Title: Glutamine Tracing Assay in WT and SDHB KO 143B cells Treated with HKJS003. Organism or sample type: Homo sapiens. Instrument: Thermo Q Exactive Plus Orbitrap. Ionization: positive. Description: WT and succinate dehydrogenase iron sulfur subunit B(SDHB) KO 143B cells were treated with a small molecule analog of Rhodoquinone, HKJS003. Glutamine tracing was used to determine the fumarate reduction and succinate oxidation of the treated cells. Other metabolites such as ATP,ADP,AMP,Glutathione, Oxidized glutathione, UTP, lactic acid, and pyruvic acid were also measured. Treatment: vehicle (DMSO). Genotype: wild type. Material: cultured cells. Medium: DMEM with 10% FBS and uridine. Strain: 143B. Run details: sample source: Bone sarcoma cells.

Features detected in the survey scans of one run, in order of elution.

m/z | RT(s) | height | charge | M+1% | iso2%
260.044 | 663 | 6.6e4 | - | - | -
289.981 | 663 | 6.1e4 | - | - | -
241.012 | 663 | 5.8e4 | - | - | -
391.284 | 663 | 5.4e4 | - | - | -
236.998 | 663 | 5.0e4 | - | - | -
482.406 | 663 | 4.6e4 | - | - | -
111.081 | 663 | 4.4e4 | - | - | -
300.984 | 663 | 4.3e4 | - | - | -
301.070 | 665 | 9.4e4 | - | - | -
386.061 | 665 | 8.1e4 | - | - | -
293.994 | 665 | 6.1e4 | - | - | -
335.021 | 665 | 5.7e4 | - | - | -
251.201 | 665 | 5.7e4 | - | - | -
761.221 | 665 | 4.7e4 | - | - | -
206.056 | 665 | 4.4e4 | - | - | -
290.978 | 665 | 4.4e4 | - | - | -
105.070 | 665 | 3.8e4 | - | - | -
205.086 | 666 | 5.3e4 | - | - | -
158.081 | 666 | 4.9e4 | - | - | -
394.353 | 666 | 4.4e4 | - | - | -
377.229 | 666 | 4.2e4 | - | - | -
152.118 | 666 | 3.2e4 | - | - | -
384.967 | 668 | 1.7e5 | - | - | -
178.036 | 668 | 6.1e4 | - | - | -
440.963 | 668 | 4.4e4 | - | - | -
100.040 | 668 | 3.7e4 | - | - | -
214.180 | 668 | 3.6e4 | - | - | -
362.985 | 669 | 2.1e5 | - | - | -
258.110 | 669 | 1.4e5 | - | - | -
322.993 | 669 | 1.2e5 | - | - | -
341.003 | 669 | 8.2e4 | - | - | -
178.086 | 669 | 5.2e4 | - | - | -
144.066 | 669 | 4.2e4 | - | - | -
215.158 | 671 | 4.3e4 | - | - | -
152.036 | 671 | 4.0e4 | - | - | -
118.091 | 672 | 4.9e4 | - | - | -
127.123 | 672 | 4.9e4 | - | - | -
187.144 | 672 | 4.5e4 | - | - | -
196.134 | 672 | 4.2e4 | - | - | -
205.004 | 672 | 3.5e4 | - | - | -
183.113 | 672 | 3.2e4 | - | - | -
483.992 | 673 | 1.4e5 | - | - | -
345.080 | 673 | 8.0e4 | - | - | -
194.154 | 673 | 4.5e4 | - | - | -
400.970 | 673 | 4.5e4 | - | - | -
606.084 | 673 | 4.4e4 | - | - | -
506.973 | 673 | 4.0e4 | - | - | -
186.185 | 673 | 3.7e4 | - | - | -
160.097 | 675 | 5.0e4 | - | - | -
117.066 | 675 | 4.6e4 | - | - | -
198.149 | 675 | 3.7e4 | - | - | -
484.990 | 676 | 2.5e5 | - | - | -
166.098 | 678 | 4.7e4 | - | - | -
98.985 | 678 | 4.2e4 | - | - | -
193.144 | 678 | 3.9e4 | - | - | -
163.123 | 678 | 2.9e4 | - | - | -
406.949 | 679 | 6.1e4 | - | - | -
135.067 | 679 | 3.9e4 | - | - | -
116.053 | 679 | 3.8e4 | - | - | -
177.087 | 681 | 8.4e4 | - | - | -
118.091 | 681 | 4.4e4 | - | - | -
223.118 | 682 | 4.6e4 | - | - | -
335.090 | 682 | 4.1e4 | - | - | -
134.095 | 684 | 3.9e4 | - | - | -
155.081 | 684 | 3.8e4 | - | - | -
340.063 | 685 | 1.3e5 | - | - | -
132.056 | 686 | 4.3e4 | - | - | -
300.892 | 686 | 4.0e4 | - | - | -
84.056 | 686 | 3.9e4 | - | - | -
265.216 | 686 | 3.7e4 | - | - | -
130.154 | 688 | 1.1e5 | - | - | -
152.036 | 688 | 3.8e4 | - | - | -
160.153 | 688 | 3.4e4 | - | - | -
279.102 | 688 | 3.0e4 | - | - | -
250.051 | 689 | 3.6e4 | - | - | -
110.097 | 691 | 5.8e4 | - | - | -
400.031 | 691 | 5.3e4 | - | - | -
168.077 | 691 | 5.0e4 | - | - | -
118.091 | 691 | 4.9e4 | - | - | -
205.004 | 691 | 4.4e4 | - | - | -
373.032 | 692 | 1.0e5 | - | - | -
117.139 | 692 | 3.9e4 | - | - | -
362.045 | 692 | 3.5e4 | - | - | -
346.077 | 694 | 5.4e4 | - | - | -
424.102 | 695 | 7.6e4 | - | - | -
379.047 | 695 | 5.6e4 | - | - | -
123.092 | 695 | 4.6e4 | - | - | -
170.154 | 695 | 4.3e4 | - | - | -
199.170 | 695 | 3.7e4 | - | - | -
378.049 | 697 | 1.9e5 | - | - | -
399.034 | 697 | 7.9e4 | - | - | -
374.031 | 697 | 6.9e4 | - | - | -
189.135 | 697 | 6.1e4 | - | - | -
375.045 | 697 | 5.8e4 | - | - | -
253.216 | 697 | 4.0e4 | - | - | -
335.090 | 697 | 3.9e4 | - | - | -
196.133 | 697 | 3.5e4 | - | - | -
237.955 | 698 | 5.7e4 | - | - | -
222.112 | 698 | 5.1e4 | - | - | -
114.105 | 698 | 4.5e4 | - | - | -
